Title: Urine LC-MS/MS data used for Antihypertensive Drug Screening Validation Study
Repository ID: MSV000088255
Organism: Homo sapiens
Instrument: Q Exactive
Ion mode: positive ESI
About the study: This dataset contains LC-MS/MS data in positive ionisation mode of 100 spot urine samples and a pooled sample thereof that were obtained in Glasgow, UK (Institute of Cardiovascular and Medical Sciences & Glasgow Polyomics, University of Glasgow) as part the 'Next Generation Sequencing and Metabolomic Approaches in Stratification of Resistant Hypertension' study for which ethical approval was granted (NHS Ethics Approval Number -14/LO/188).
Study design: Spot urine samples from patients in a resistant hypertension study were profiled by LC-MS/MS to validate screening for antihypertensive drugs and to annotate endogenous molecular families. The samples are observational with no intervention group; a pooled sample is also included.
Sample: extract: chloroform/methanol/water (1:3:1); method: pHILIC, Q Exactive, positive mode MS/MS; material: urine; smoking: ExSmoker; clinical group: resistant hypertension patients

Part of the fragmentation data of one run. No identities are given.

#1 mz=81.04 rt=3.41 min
53.9977	0.431
54.0343	1.000

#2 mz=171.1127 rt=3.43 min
55.0543	0.095
57.0574	0.131
62.0509	0.020
72.0446	0.323
75.8919	0.020
83.0851	0.044
84.0810	0.047
89.0710	0.196
100.1116	0.029
108.0805	0.056
112.0747	0.043
117.8709	0.023
125.1078	1.000
142.0866	0.028
171.1134	0.677

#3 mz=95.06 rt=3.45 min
53.9978	1.000
54.0344	0.731
67.0289	0.024
68.0497	0.020
95.0603	0.174

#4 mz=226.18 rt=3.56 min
52.9811	0.030
53.0027	0.067
53.0389	0.086
55.0544	0.434
65.9689	0.036
67.0545	0.827
69.0699	0.204
75.9879	0.034
79.0539	0.616
81.0697	1.000
82.9767	0.035
83.0492	0.070
83.0858	0.077
91.0543	0.336
93.0701	0.446
95.0856	0.752
97.0648	0.095
105.0702	0.172
107.0856	0.343
109.1012	0.050
111.0809	0.078
117.0702	0.052
121.1013	0.150
129.9321	0.038
131.0861	0.302
147.1158	0.042
149.1317	0.173
163.1485	0.196
173.1332	0.739
180.1754	0.045
191.1418	0.158
208.1698	0.053
209.1533	0.235
226.1820	0.336

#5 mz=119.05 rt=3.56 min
65.0387	0.235
67.0544	0.050
77.9776	0.038
91.0543	1.000
119.0498	0.505

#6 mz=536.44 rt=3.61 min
55.0183	1.000
56.0216	0.251
57.0227	0.030
57.0701	0.048
63.0066	0.030
73.0283	0.065
75.0327	0.026
76.8803	0.024
89.0054	0.118
91.0015	0.460
91.0568	0.117
92.0045	0.133
94.9775	0.024
117.0174	0.169
118.0203	0.038
143.0165	0.157
144.0193	0.066
145.0109	0.832
146.0149	0.409
147.0177	0.062
167.0559	0.047
299.0612	0.182
477.0047	0.033

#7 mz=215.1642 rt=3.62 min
53.0027	0.054
61.0285	0.032
65.0387	0.054
67.0544	0.219
69.0700	0.181
71.0492	0.166
72.0811	0.060
81.0870	0.038
85.0650	0.438
95.0496	0.076
111.1165	0.043
113.0599	1.000
127.1118	0.053
137.8666	0.045

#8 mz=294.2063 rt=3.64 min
57.0701	0.276
89.8614	0.044
91.0544	0.066
98.9840	0.118
105.0693	0.197
137.0594	0.057
142.9289	0.049
157.0497	0.240
161.0966	0.475
165.0548	0.101
175.1121	0.083
203.1079	0.504
221.1159	1.000
251.7898	0.056

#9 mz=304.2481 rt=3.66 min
53.0024	0.069
55.0548	0.146
69.0700	0.887
71.0492	0.027
83.0859	0.035
111.1164	1.000
199.1687	0.135

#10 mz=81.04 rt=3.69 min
53.9979	0.384
54.0344	1.000

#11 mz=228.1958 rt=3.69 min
53.0023	0.075
53.0390	0.064
55.0548	0.559
57.0701	0.055
67.0545	0.917
69.0700	0.193
71.0493	0.051
79.0545	0.172
81.0697	0.661
83.0859	0.238
85.0651	0.041
91.0544	0.082
93.0701	0.124
95.0856	1.000
97.0649	0.062
97.1012	0.188
100.0755	0.032
105.0703	0.041
109.1009	0.289
111.0799	0.050
119.0856	0.054
123.1158	0.050
133.1020	0.089
135.1171	0.044
147.1176	0.051
151.1489	0.068
175.1495	0.439
193.1581	0.273
210.1121	0.076
211.1704	0.073

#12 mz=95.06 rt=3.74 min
53.9978	1.000
54.0343	0.646
67.0539	0.073
95.0601	0.153

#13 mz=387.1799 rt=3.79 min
53.0391	0.079
65.0388	0.028
69.0336	0.058
79.0539	0.110
91.0544	0.126
93.0701	0.100
95.0489	0.020
103.0546	0.074
105.0703	1.000
119.0486	0.149
121.0647	0.110

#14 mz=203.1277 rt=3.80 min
57.0701	0.104
59.0495	0.225
73.0283	0.034
83.0493	0.038
87.0442	0.121
101.0598	0.618
105.0703	0.027
111.0443	1.000
129.0544	0.051
148.0289	0.028
185.1174	0.040

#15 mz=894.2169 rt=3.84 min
65.0387	0.031
72.0811	0.051
109.0105	0.605
150.0374	0.611
178.0315	1.000
314.0826	0.040
359.1438	0.814
439.0994	0.185

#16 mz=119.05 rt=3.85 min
65.0388	0.293
67.0545	0.024
91.0544	1.000
91.8632	0.024
119.0496	0.390

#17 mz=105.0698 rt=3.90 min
53.0390	0.176
79.0539	0.260
103.0537	0.242
105.0704	1.000

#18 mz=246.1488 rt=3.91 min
53.0390	0.050
60.0541	0.023
70.0089	0.024
83.0852	0.031
86.0961	0.028
91.0544	0.037
94.0650	0.379
98.9990	0.026
111.0444	1.000
111.0799	0.041
113.0602	0.037
146.0602	0.207
158.0966	0.045
171.1031	0.055
186.0911	0.191
204.1028	0.127
246.1490	0.194

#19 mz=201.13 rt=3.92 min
58.0731	0.046
59.0172	0.030
75.0087	0.033
92.0573	0.047
103.0944	0.046
106.0734	0.038
109.0646	0.035
114.0912	0.041
120.0891	0.053
124.0842	0.067
148.0836	0.180
157.1021	0.040
159.1025	0.039
159.1577	0.228
160.1602	0.468
166.0954	1.000
184.1060	0.306

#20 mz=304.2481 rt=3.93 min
53.0024	0.048
55.0544	0.123
69.0701	0.800
83.0859	0.034
111.1165	1.000
199.1689	0.092

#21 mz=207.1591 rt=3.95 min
53.0027	0.050
57.0700	0.059
59.0495	0.202
73.0651	1.000
89.0598	0.201
131.1060	0.055
133.0859	0.022

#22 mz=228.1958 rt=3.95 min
53.0027	0.039
53.0389	0.037
55.0548	0.555
57.0700	0.045
65.0387	0.046
67.0545	0.960
69.0701	0.270
71.0492	0.028
79.0539	0.184
81.0697	0.633
83.0859	0.206
85.0650	0.051
91.0543	0.110
93.0700	0.151
95.0855	1.000
97.0648	0.033
97.1007	0.208
99.0438	0.031
105.0703	0.103
109.1011	0.500
111.0798	0.120
111.1164	0.028
119.0855	0.123
121.1014	0.032
123.1170	0.051
133.1019	0.122
137.0959	0.035
147.1175	0.098
149.0592	0.029
149.1335	0.032
151.1488	0.058
169.0852	0.029
175.1490	0.529
193.1577	0.288
211.1703	0.030
228.1956	0.058

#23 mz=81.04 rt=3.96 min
53.9978	0.337
54.0342	1.000
71.0918	0.022
72.9230	0.023

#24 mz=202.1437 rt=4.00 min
55.0543	0.111
75.9641	0.022
78.9027	0.022
80.0138	0.024
81.0696	0.027
84.9045	0.025
101.9620	0.028
102.0910	0.115
114.1282	1.000
156.1389	0.166
160.1333	0.188
195.0430	0.028

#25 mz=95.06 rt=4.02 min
53.9978	1.000
54.0343	0.711
67.0544	0.034
68.0497	0.022
95.0601	0.199

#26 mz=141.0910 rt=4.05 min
55.0547	0.148
59.0494	0.063
59.0571	0.027
61.9837	0.028
62.0606	0.027
65.0387	0.039
67.0544	0.481
85.0286	0.065
85.0762	0.060
93.0700	0.056
95.0609	0.042
95.0856	1.000
97.0766	0.033
100.0213	0.034
112.0870	0.165
123.0802	0.365
141.0910	0.082

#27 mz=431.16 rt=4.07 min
65.0387	0.075
72.0811	0.024
91.0544	0.032
109.0105	0.741
117.0571	0.039
137.0593	0.061
150.0374	0.579
178.0315	1.000
194.0266	0.041
310.0898	0.042
370.1118	0.044
431.1625	0.023

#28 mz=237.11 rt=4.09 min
55.0547	0.041
57.0337	0.025
59.0498	0.023
62.9291	0.155
64.9273	0.186
65.0392	0.120
67.0544	0.025
72.0810	0.035
79.0545	0.026
91.0541	0.491
92.0581	0.024
93.0700	0.027
105.0703	0.025
119.0493	1.000
179.0703	0.030
189.8816	0.586
190.8839	0.115
209.0615	0.030
212.8980	0.148
213.9000	0.223

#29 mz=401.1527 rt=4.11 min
65.0387	0.060
72.0811	0.054
109.0105	0.684
117.0564	0.021
123.0448	0.032
150.0375	0.608
178.0317	1.000
191.0392	0.023
192.0472	0.039
296.0724	0.066
298.0876	0.021
356.0923	0.097
401.1540	0.124

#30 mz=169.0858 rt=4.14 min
53.0027	0.041
69.0335	0.282
79.0545	0.053
81.0696	0.310
83.0492	0.042
85.0650	0.058
99.0802	0.151
109.0645	0.577
111.0442	1.000
123.0804	0.514
123.1170	0.028
127.0750	0.618
151.0745	0.196
169.0849	0.708

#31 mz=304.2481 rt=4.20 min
53.0025	0.063
55.0544	0.145
69.0701	0.776
83.0851	0.028
91.0544	0.025
111.1165	1.000
199.1686	0.125

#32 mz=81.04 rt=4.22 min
53.0389	0.020
53.9978	0.394
54.0343	1.000

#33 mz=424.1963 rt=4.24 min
55.0543	0.021
89.0596	0.026
122.0601	0.040
133.0859	0.030
134.0596	0.025
136.0755	0.034
146.0604	0.037
155.0729	0.025
160.0757	0.031
172.0750	1.000
186.0910	0.061
200.1078	0.298
201.1158	0.234
202.1231	0.220
216.1373	0.066
233.1402	0.127
239.1484	0.025
248.1647	0.828
335.2381	0.022
353.2466	0.069
424.2006	0.449

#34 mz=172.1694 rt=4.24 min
53.0027	0.012
55.0543	0.016
57.0702	0.091
60.0445	0.190
62.9289	0.006
67.0546	0.076
69.0694	0.007
72.0805	0.007
74.0964	0.028
89.9398	0.007
94.0649	0.010
95.0856	0.013
107.9506	0.011
109.1016	0.085
112.0758	0.011
116.1068	0.190
130.1587	0.159
137.0959	0.009
155.1059	0.009
172.1693	1.000

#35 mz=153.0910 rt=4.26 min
53.0389	0.079
67.0544	0.055
91.0544	0.113
93.0700	0.283
95.0495	0.075
110.0608	0.059
111.0809	1.000
153.0920	0.120

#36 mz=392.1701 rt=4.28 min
55.0547	0.042
83.0858	0.021
122.0600	0.061
133.0523	0.066
134.0595	0.058
136.0754	0.046
146.0599	0.095
148.0764	0.130
149.0229	0.041
160.0755	0.088
172.0750	0.074
173.0836	0.055
174.0901	0.022
186.0909	0.047
200.1072	0.135
201.1156	0.071
216.1398	1.000
392.1678	0.212

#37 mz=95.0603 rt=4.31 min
53.9978	1.000
54.0343	0.654
68.0491	0.030
95.0601	0.172

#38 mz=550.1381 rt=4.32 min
65.0387	0.027
91.0544	0.027
107.0489	0.072
109.0104	0.246
117.0571	0.062
136.0211	0.344
148.0221	0.021
150.0372	0.145
178.0316	0.158
180.0467	1.000
196.0416	0.057
296.0768	0.063
314.0844	0.146
332.0934	0.023

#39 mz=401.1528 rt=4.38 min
58.0656	0.033
65.0387	0.060
91.0545	0.021
109.0106	0.610
117.0571	0.054
121.0648	0.028
137.0595	0.032
150.0376	0.558
174.0793	0.027
178.0318	1.000
191.0395	0.021
207.0579	0.047
209.0733	0.033
310.0903	0.078
312.1046	0.034
370.1129	0.027
401.1537	0.064

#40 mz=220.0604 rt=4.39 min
55.0543	0.018
62.9294	0.096
65.0387	0.023
80.0492	0.016
84.0810	0.024
89.0382	0.235
91.0545	0.387
101.0599	0.024
103.0546	0.029
115.0543	0.031
116.0499	0.212
117.0570	0.118
118.0654	0.500
119.0498	0.051
134.0611	0.020
145.0279	0.019
145.0544	0.014
145.0642	0.094
146.0606	0.430
160.0393	0.062
162.0552	0.025
167.1051	0.014
169.8721	0.014
173.0470	0.059
174.0553	0.442
174.0924	0.030
187.8829	0.278
192.0651	0.665
196.8829	0.100
210.9000	0.020
220.0597	1.000
